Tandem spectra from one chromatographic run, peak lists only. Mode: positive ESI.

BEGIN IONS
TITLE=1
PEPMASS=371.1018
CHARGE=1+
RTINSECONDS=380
149.0450 5
266.9996 53
268.9780 5
281.0516 9
285.0104 100
299.0616 6
328.0822 4
339.0392 4
355.0706 78
END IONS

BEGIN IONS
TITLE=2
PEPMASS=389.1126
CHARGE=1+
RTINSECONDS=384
136.0700 85
249.0596 100
249.7169 88
259.9478 82
319.8018 81
END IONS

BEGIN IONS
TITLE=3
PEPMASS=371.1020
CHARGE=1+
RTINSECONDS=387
149.0450 5
266.9997 62
268.9794 4
281.0516 8
285.0105 100
299.0624 6
339.0399 3
355.0707 79
END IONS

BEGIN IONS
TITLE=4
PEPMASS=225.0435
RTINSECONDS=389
97.0811 3
109.1268 7
123.1398 9
128.0757 3
137.1131 8
139.1553 5
143.0286 13
149.1533 4
153.2003 5
165.0926 36
167.1130 13
168.2043 6
175.1912 4
179.1348 35
183.0434 17
189.1359 24
193.2033 4
197.1660 8
207.1211 100
208.1392 8
209.1046 32
210.9131 7
END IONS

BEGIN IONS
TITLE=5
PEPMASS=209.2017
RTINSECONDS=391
111.0763 3
113.0959 8
121.1556 3
135.1101 7
149.0255 40
151.1066 10
153.1125 11
167.0954 35
173.2212 4
177.1623 3
181.1953 4
182.2188 32
191.1042 100
END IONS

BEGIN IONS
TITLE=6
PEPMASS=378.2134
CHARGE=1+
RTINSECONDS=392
95.0847 31
97.0646 66
99.0440 100
101.0598 57
109.0625 35
113.1066 32
123.0808 59
141.0917 61
205.8115 28
261.0426 51
262.0466 86
280.0571 74
281.2569 30
295.9484 28
314.9154 31
320.2529 30
360.2860 45
END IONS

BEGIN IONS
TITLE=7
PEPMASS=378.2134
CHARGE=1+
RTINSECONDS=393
97.0824 20
99.0342 33
101.0856 14
111.0809 14
113.1015 30
115.1276 35
122.8829 24
141.0740 17
142.1427 11
157.1907 14
195.0687 9
248.1582 24
290.2417 12
296.9677 14
318.0560 28
318.9527 14
319.9885 11
337.1611 18
342.2374 16
343.0632 21
360.1722 100
361.1523 74
END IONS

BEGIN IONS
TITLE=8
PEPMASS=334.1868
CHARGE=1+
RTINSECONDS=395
99.0447 19
101.1293 46
111.1074 22
113.0275 36
115.0516 33
131.1263 12
141.1856 16
149.0664 24
155.0919 9
157.1546 18
167.1433 20
169.1358 26
171.1820 50
173.0864 8
204.1428 8
257.1010 15
274.0874 12
275.0906 16
291.1057 8
299.2354 15
316.1388 41
317.1465 100
END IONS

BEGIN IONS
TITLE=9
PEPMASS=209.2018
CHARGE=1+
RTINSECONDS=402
111.1147 3
113.1353 3
123.1173 2
133.1372 3
135.1758 7
139.1682 20
149.0562 44
151.1385 10
153.1984 6
163.1228 9
166.2066 4
167.0624 29
173.1220 3
181.1541 8
182.1342 41
191.1365 100
END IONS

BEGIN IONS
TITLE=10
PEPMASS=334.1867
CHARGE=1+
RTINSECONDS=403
97.0939 42
99.1249 20
101.0507 37
109.0542 15
111.1092 9
113.0568 21
115.0425 36
123.1196 14
131.0849 12
141.0473 9
149.1532 22
155.2032 10
157.0844 12
167.1582 28
169.0593 27
171.0578 29
204.1839 9
274.1632 9
274.9771 9
299.1822 12
316.3844 43
317.1444 100
END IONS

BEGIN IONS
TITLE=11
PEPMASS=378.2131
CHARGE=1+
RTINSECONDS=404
99.0959 14
101.0621 12
111.1278 9
113.1143 19
115.0708 13
123.1512 19
195.1750 12
196.1093 12
248.2019 16
293.0677 11
318.1013 42
320.0416 13
327.3036 8
333.0526 10
334.2012 9
337.1219 14
342.1378 12
343.1152 18
350.2510 13
355.1954 10
360.1764 100
361.1846 80
END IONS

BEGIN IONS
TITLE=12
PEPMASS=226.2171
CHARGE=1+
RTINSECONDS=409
86.1187 31
100.0928 36
123.1432 6
125.1489 2
126.1593 1
127.0819 1
141.1236 20
150.1570 6
152.1196 2
154.1562 3
155.1172 3
156.0038 1
166.0953 17
167.1201 21
172.9302 1
180.2079 2
184.2178 3
194.1977 1
198.1506 1
208.1493 17
209.1458 6
226.2170 100
END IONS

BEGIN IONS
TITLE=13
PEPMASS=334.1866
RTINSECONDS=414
97.1205 24
98.9808 19
101.0841 43
109.1255 21
111.0979 12
113.0828 38
115.1571 36
123.0970 20
125.1623 11
139.1147 11
141.1055 15
149.1509 19
155.1865 15
157.1175 16
167.0377 22
169.0266 40
171.1243 39
271.0702 12
275.1182 14
299.2676 17
316.1798 33
317.2317 100
END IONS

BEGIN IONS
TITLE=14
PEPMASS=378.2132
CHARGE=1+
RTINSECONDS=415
95.0855 43
97.0646 100
99.0441 81
104.0470 39
113.0589 47
115.0753 56
123.0801 86
158.9258 33
198.2394 45
236.0689 54
256.8595 37
262.0486 61
280.0582 89
307.7229 45
357.0066 44
369.3254 44
END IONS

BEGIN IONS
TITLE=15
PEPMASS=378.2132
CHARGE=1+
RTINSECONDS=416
97.0899 27
99.0276 27
111.0704 10
113.0359 11
115.1025 14
123.0541 15
141.1194 12
157.1121 10
195.1700 15
196.1345 12
248.2727 13
291.2802 10
293.0988 11
318.1312 40
319.0826 10
320.1476 14
332.2001 10
337.0717 14
343.1628 25
346.3646 12
360.2006 100
361.2381 75
END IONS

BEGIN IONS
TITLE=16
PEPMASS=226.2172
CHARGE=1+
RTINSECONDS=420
69.0717 4
97.0666 5
100.1067 100
125.1594 5
126.1334 2
127.0913 7
128.0398 3
136.1452 4
138.0842 4
141.0015 72
143.1281 4
152.1130 7
166.1073 60
167.0996 66
168.2024 21
169.1866 8
179.1283 4
180.2187 14
194.2481 3
198.1517 17
208.1005 69
209.0746 14
END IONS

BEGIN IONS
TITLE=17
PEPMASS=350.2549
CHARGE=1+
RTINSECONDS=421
115.1508 2
143.0453 5
144.1868 5
171.1046 100
218.1107 92
320.1968 2
332.2651 8
333.2688 5
END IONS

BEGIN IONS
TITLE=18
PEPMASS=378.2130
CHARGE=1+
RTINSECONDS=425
97.0648 87
99.0440 100
100.9760 36
115.0753 53
123.0807 54
131.0838 40
131.1159 41
141.0909 40
216.9497 43
226.2349 35
242.9191 44
248.1227 34
262.0452 68
301.1713 45
302.3764 34
360.2801 34
END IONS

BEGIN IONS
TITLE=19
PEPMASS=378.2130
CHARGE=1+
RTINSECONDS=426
85.0928 12
97.1306 15
99.0256 19
113.0828 11
115.1193 27
123.0625 11
133.1018 10
141.0842 12
195.1349 9
248.1148 16
292.9981 16
301.1123 15
302.2405 11
317.9810 30
318.9429 14
320.2270 18
321.1404 15
336.1766 11
337.1931 15
343.2427 16
360.1934 100
361.1444 59
END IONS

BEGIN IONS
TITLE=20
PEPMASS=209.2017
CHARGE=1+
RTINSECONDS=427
100.0952 16
111.1151 3
113.0340 5
124.1595 4
133.0858 3
135.0864 13
149.0378 54
151.1720 13
163.1313 5
165.0596 3
166.9223 38
177.1585 3
181.1725 5
182.1920 43
191.0634 100
192.2041 12
END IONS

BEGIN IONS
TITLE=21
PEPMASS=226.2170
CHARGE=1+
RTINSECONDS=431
83.0607 3
98.0776 4
100.1308 100
123.1358 21
124.1510 6
136.1780 6
138.1393 5
141.0303 90
141.9648 5
150.1516 15
150.9438 4
152.1630 4
164.1437 3
166.1136 45
167.1686 96
169.2138 9
180.1440 11
181.1525 4
184.1785 18
198.0944 6
208.1456 76
209.1559 9
END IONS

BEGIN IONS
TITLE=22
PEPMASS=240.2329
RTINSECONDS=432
100.1059 100
114.1294 4
136.1090 4
141.0392 26
142.0752 3
156.9524 2
166.1180 3
172.1261 7
180.2089 16
181.1138 53
182.2067 6
194.1550 5
196.2268 4
213.1200 4
222.1873 38
223.2718 15
END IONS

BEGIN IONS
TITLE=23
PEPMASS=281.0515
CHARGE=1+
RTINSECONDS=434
123.0380 9
137.1566 5
151.1592 6
168.1974 11
169.2024 15
174.9989 5
181.2090 6
193.1047 9
203.1974 4
205.1375 8
206.1338 9
207.1228 15
211.2374 4
217.0743 4
221.1422 22
223.1740 14
235.0463 18
239.2361 6
245.1449 16
246.2491 6
263.1583 100
264.1586 14
END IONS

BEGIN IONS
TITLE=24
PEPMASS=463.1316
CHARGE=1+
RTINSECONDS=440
245.0933 6
304.9448 10
329.2127 5
333.1131 6
335.1833 7
364.9679 5
375.2679 10
378.9601 9
387.2504 8
399.2707 8
401.2144 12
403.2162 24
404.2845 10
405.1602 30
417.3282 6
419.1950 12
427.2542 15
444.5219 10
445.2798 100
446.2023 43
446.9873 5
454.8997 13
END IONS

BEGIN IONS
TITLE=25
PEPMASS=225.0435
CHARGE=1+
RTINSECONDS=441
105.0333 5
123.0806 5
126.0917 2
137.0965 5
143.1180 2
161.1343 2
165.0560 5
165.0938 7
165.0987 8
166.1595 19
166.9577 33
179.1079 8
183.1033 3
206.1180 5
207.1028 3
207.1380 4
208.0327 4
209.0295 100
211.0086 17
END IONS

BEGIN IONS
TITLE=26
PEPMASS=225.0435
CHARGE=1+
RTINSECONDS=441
115.1482 2
123.1444 4
126.1473 3
143.1452 5
147.1672 2
165.2039 15
166.2168 8
167.1706 3
168.1937 3
179.0855 9
181.1001 2
183.1589 6
189.1492 3
197.1746 5
207.1040 62
208.0561 8
209.1234 100
211.0590 10
END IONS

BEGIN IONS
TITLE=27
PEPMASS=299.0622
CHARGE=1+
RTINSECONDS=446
167.1535 2
199.1096 5
239.1553 5
253.2239 3
257.1437 3
281.2225 15
282.3098 4
283.0889 100
END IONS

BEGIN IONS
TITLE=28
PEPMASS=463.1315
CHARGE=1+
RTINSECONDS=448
177.1378 5
271.0404 8
291.2443 5
305.1715 9
315.2037 5
347.1707 8
351.2776 7
363.2800 14
371.1832 7
375.2420 7
385.1915 7
387.3381 4
391.3268 5
397.0930 7
403.1520 15
405.0710 15
419.1675 5
428.1740 5
429.1111 5
431.2756 8
445.2539 100
446.2485 39
END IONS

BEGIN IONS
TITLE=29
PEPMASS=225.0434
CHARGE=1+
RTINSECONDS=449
116.0232 3
123.0802 4
147.9688 3
152.0706 3
165.0906 4
165.1010 6
166.1593 17
166.9577 26
198.7937 4
207.1026 7
209.0295 100
211.0089 19
END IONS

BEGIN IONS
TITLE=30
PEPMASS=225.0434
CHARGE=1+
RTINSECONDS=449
100.1372 3
123.0452 6
125.0229 2
137.0630 2
143.1501 4
149.0321 3
165.1485 17
166.2041 8
168.1003 2
179.1725 10
183.0543 7
189.2066 4
195.2024 2
197.1941 6
207.0745 55
208.1880 4
209.0545 100
211.0617 14
END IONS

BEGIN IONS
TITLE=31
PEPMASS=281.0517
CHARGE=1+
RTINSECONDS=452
123.1151 9
151.0668 6
153.1148 8
182.1757 3
183.1410 4
193.1871 9
195.1664 3
205.1565 5
206.1934 4
207.1132 9
217.1023 4
221.2144 12
222.2460 3
223.1567 4
225.0810 4
235.2218 15
239.2638 5
245.2281 17
253.1411 7
263.2043 100
264.3262 15
267.0765 6
END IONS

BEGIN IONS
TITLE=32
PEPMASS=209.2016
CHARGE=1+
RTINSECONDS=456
113.1395 2
123.1147 4
135.1436 5
148.9733 40
151.1503 6
152.1933 12
153.1313 7
163.1888 9
167.0957 25
167.9973 3
173.1378 3
181.2237 4
182.2175 37
191.0899 100
192.2244 6
END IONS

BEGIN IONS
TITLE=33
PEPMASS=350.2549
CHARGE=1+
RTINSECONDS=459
115.0362 4
143.0571 7
144.1051 5
171.0605 100
189.1740 3
218.0959 93
332.2141 7
333.1523 3
350.2599 31
END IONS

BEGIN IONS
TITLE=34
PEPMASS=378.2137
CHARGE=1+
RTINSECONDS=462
97.0646 70
99.0441 100
101.0598 45
115.0752 89
123.0813 60
137.0978 53
141.0915 55
245.8278 55
280.0600 58
341.0385 43
350.0732 47
END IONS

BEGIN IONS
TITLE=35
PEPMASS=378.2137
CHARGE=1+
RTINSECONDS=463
97.1327 24
99.0583 18
113.1002 14
115.0885 25
122.9877 18
141.1351 14
142.1404 17
155.1984 14
157.1060 16
195.1725 46
196.1674 24
230.9595 16
246.2259 12
272.2880 17
292.9745 14
315.0244 22
318.1495 37
319.0558 17
337.1637 13
343.1903 35
360.3134 100
361.1031 91
END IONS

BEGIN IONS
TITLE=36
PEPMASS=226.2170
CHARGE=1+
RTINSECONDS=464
84.0920 4
100.0696 100
110.0975 3
124.1141 4
128.0590 3
136.1088 6
140.1304 3
141.0792 58
141.9228 3
152.1903 5
153.1956 2
166.1167 73
167.1690 80
168.0572 22
169.2058 10
180.2208 8
184.1877 10
185.0458 4
198.1472 6
199.1347 4
208.2006 92
209.2174 17
END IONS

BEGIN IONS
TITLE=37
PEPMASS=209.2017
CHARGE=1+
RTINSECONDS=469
109.1298 3
113.1471 2
121.1003 3
124.1154 4
125.0589 3
131.1431 2
135.1423 9
138.1087 2
149.0247 46
152.1537 15
153.1867 15
163.1653 9
167.1258 28
177.2068 6
181.1174 7
182.1873 43
189.8189 3
191.0869 100
192.2292 12
END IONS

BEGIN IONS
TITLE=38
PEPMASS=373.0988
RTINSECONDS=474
128.1386 3
240.1576 3
268.9968 21
285.0088 9
286.0111 9
287.0071 39
330.9327 4
357.0686 100
END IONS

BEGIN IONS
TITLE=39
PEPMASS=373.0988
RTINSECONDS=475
313.0929 3
355.2825 5
356.9777 100
END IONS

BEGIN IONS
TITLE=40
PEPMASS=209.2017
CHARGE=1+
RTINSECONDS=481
95.1264 2
100.1168 10
111.0331 4
113.0475 5
121.0661 4
124.1574 5
137.1470 2
139.1555 29
147.1517 3
149.0243 38
151.1555 14
152.1713 20
153.1633 12
163.0807 9
167.0924 30
173.1635 2
177.1887 3
179.1341 2
181.2227 6
191.1367 100
192.1614 7
END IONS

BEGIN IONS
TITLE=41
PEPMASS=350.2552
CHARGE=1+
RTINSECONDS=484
143.0576 5
144.1345 6
171.0870 100
218.1223 90
332.2537 6
333.1690 5
END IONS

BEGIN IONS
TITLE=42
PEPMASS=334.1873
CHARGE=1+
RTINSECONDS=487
97.0902 44
99.0125 16
101.1027 60
109.0995 19
111.0702 12
113.1060 32
115.0213 31
123.0735 15
131.0742 12
139.1788 10
141.0994 20
149.0420 28
155.1305 9
157.1255 18
167.1530 35
169.0634 30
171.0368 33
204.2108 12
257.0662 14
299.1834 20
316.2391 32
317.1187 100
END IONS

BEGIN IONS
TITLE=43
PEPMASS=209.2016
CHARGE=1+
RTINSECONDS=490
100.1193 8
113.0924 9
124.1036 6
139.1169 22
149.0435 46
151.1698 10
152.1125 17
153.1925 11
163.1357 8
166.9814 43
177.1599 6
191.1618 100
192.1772 9
END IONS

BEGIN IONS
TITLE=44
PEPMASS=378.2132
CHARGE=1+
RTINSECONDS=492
97.0642 62
99.0442 100
115.0750 47
121.1022 59
123.0807 70
178.9543 49
279.0553 46
329.1374 47
360.2917 44
END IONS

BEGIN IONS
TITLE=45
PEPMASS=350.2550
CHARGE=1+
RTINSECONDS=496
115.0520 3
143.0308 6
144.1801 6
171.0628 100
217.2496 2
218.1142 85
315.1899 2
332.1342 7
333.1905 6
END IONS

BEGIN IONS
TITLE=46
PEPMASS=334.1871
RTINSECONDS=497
97.0389 38
99.1017 23
101.0418 42
109.1282 17
111.0720 19
113.1454 37
115.1325 31
131.0594 11
141.1740 15
149.1094 22
157.0564 11
167.0857 22
169.1064 24
171.0967 37
204.1560 11
257.1825 17
271.1623 15
274.0210 17
275.0416 14
299.1801 17
316.3234 38
317.2320 100
END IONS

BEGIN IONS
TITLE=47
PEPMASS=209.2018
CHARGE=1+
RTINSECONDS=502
99.1318 3
107.1062 3
121.1250 3
125.0304 5
126.1274 3
133.1581 2
139.0961 25
149.0079 39
151.1690 11
152.1382 19
153.1881 12
163.1308 21
165.1962 2
166.2151 4
167.1567 27
177.0963 4
181.0636 7
182.2029 45
191.1716 100
192.2475 15
END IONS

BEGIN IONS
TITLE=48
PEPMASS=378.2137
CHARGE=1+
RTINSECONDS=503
97.0650 69
99.0442 100
115.0756 65
123.0807 77
128.0882 45
133.0874 71
141.0910 59
219.8668 47
230.1490 42
296.8517 53
318.2136 79
350.9275 52
END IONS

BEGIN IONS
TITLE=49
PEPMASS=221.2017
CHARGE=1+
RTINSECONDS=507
97.0230 3
112.9778 5
121.0784 4
133.1040 5
135.0262 4
136.1551 3
147.1030 2
151.0727 6
162.1975 4
163.1175 21
164.1385 4
165.1731 10
172.1806 3
175.1355 25
179.1743 20
180.1954 3
189.1947 8
191.1489 3
193.1998 15
203.1499 100
204.2166 18
END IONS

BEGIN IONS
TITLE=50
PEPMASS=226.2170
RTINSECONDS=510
86.0910 100
100.1154 73
122.1378 6
123.1502 19
135.1604 5
136.1145 6
138.0901 7
141.1434 41
150.1599 15
156.0628 4
166.1452 70
167.2033 66
168.1762 9
169.1098 4
180.2279 11
190.0124 3
191.0155 4
192.1981 4
198.1389 5
208.1443 61
209.2464 21
210.0710 21
END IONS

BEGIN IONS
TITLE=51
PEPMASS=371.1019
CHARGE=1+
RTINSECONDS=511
149.0455 5
266.9998 57
268.9793 4
281.0521 10
285.0107 100
299.0621 5
339.0392 4
355.0710 81
END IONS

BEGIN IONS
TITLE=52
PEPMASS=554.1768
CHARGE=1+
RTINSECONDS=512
287.0019 3
365.2401 5
371.1216 100
405.0963 4
424.3224 4
435.2894 5
453.3162 4
465.3903 5
468.2745 4
469.3041 10
493.1323 8
494.1721 11
495.3040 7
496.1724 8
510.6161 6
513.2703 4
518.2314 3
519.3646 12
535.2595 19
536.3657 32
537.4556 82
548.5311 4
END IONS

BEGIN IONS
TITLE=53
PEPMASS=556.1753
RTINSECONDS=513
301.2600 3
309.1555 5
311.2202 3
371.1953 15
372.1622 5
373.0216 11
385.2314 4
411.4114 4
424.2950 3
468.2540 4
471.2084 6
471.9849 4
482.3038 4
496.0979 10
496.9221 5
498.1745 8
499.2106 4
510.3461 4
513.2417 4
521.1726 12
538.2180 40
539.3641 100
END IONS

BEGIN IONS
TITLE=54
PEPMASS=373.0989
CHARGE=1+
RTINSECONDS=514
149.0454 5
167.1391 2
266.9999 14
267.9998 7
268.9968 50
270.9754 4
283.0493 8
285.0107 22
286.0103 13
287.0075 92
301.0598 5
341.0343 3
357.0686 100
END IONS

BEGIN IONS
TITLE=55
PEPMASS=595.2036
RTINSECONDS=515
295.3069 12
430.2089 12
463.3449 16
465.2162 17
481.2574 15
507.3591 15
510.2183 12
510.9625 15
512.9665 13
519.1028 14
521.2577 18
534.5669 32
535.3570 84
536.5638 16
537.1915 52
549.3440 15
551.1293 22
559.2471 16
576.3842 36
577.2827 100
578.5484 30
586.2357 24
END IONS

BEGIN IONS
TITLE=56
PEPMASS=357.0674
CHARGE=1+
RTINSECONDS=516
267.0133 11
268.0189 18
269.0100 33
270.0677 1
270.9946 3
285.0340 3
286.0250 4
286.9356 9
339.3288 2
340.3804 3
341.1511 3
357.0686 100
END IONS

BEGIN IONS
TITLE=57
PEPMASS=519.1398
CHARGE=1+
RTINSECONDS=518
102.0641 4
123.1174 6
147.0658 19
149.0453 63
167.0565 9
221.0853 10
223.0613 6
281.0522 100
299.0625 67
326.9686 20
341.0196 17
344.9775 23
359.0316 12
384.6654 5
415.0371 27
END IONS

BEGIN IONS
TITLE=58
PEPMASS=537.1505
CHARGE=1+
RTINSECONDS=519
281.0931 10
281.9694 5
349.2743 5
351.1547 8
407.0927 5
419.2937 7
423.2062 5
449.2222 11
461.2938 5
465.3584 6
477.2486 23
478.1842 9
479.1497 26
491.2011 5
493.1085 19
501.4522 6
503.4396 7
504.2398 28
518.3533 10
519.2377 53
520.1273 100
528.3030 28
END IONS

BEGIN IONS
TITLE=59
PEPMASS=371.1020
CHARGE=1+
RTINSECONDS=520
149.0455 6
266.9998 57
268.9798 4
281.0522 10
285.0107 100
299.0624 6
339.0397 3
355.0709 79
END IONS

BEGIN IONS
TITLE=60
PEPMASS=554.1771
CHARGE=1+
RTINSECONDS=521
371.0602 100
380.3274 3
518.3506 4
519.1788 22
534.9760 5
537.0163 44
545.4684 2
END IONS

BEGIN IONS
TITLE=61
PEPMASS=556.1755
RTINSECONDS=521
281.0097 4
311.2623 3
326.1196 5
343.1295 2
356.3666 7
371.1254 31
372.4471 17
373.0870 100
376.4567 3
423.3635 3
424.9388 7
426.1489 2
471.1384 14
495.9120 7
496.5255 2
498.2679 2
512.5312 6
521.0356 27
529.2971 6
537.7397 13
538.8557 49
539.5886 40
END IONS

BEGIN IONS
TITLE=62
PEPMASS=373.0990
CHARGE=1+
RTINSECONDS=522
149.0450 3
211.9256 2
267.0006 11
268.0005 7
268.9972 48
280.2212 2
283.0493 7
285.0109 23
286.0102 13
287.0076 87
299.0691 2
301.0614 5
341.0395 4
357.0688 100
END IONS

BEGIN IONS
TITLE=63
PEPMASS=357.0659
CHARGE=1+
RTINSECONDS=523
267.0795 7
268.0836 13
268.9850 28
270.0224 5
270.9344 2
285.0253 3
286.0002 2
287.0174 7
288.0029 1
297.0442 1
325.1644 1
339.6824 1
341.1331 3
357.0707 100
END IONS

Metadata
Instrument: LTQ Velos ETD
Run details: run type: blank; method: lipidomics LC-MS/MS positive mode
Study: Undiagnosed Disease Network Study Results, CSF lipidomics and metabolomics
